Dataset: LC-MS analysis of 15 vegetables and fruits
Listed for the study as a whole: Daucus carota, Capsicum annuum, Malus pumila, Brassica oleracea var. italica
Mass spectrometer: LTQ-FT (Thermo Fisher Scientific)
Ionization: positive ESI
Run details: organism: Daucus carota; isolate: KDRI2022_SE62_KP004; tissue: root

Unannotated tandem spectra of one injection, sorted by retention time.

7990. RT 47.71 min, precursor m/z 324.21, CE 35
mz,intensity
176.99,300
212.02,40
268.12,999
306.12,50

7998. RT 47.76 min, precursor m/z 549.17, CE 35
mz,intensity
343.17,102
433.19,153
459.18,140
487.15,90
499.22,89
501.20,198
503.25,180
505.23,113
513.14,367
531.14,999

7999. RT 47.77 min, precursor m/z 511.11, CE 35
mz,intensity
162.94,180
168.91,168
285.01,38
312.94,78
331.00,38
348.97,999

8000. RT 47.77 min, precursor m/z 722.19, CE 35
mz,intensity
348.99,173
510.97,999
686.99,55
704.24,65

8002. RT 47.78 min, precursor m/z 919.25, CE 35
mz,intensity
287.04,999
288.10,237

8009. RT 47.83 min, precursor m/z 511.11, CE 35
mz,intensity
163.02,229
168.98,144
269.05,31
285.10,46
313.02,56
349.04,999

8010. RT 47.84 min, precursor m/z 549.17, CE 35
mz,intensity
343.15,126
433.25,152
459.25,141
487.24,105
499.14,112
501.19,179
503.24,217
505.24,95
513.25,349
531.12,999

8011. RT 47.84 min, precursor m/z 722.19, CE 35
mz,intensity
348.96,165
511.01,999
686.96,47

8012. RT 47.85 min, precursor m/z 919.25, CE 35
mz,intensity
286.95,999
288.10,284

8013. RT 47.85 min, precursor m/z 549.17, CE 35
mz,intensity
434.25,93
460.18,103
488.25,104
502.17,225
503.18,97
504.40,158
506.14,99
514.20,219
531.09,221
532.22,999

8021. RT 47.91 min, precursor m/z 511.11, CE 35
mz,intensity
162.96,250
168.92,183
285.08,63
287.04,36
312.92,89
331.09,45
348.98,999

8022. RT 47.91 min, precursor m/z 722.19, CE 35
mz,intensity
349.09,250
500.29,36
500.90,34
511.04,999
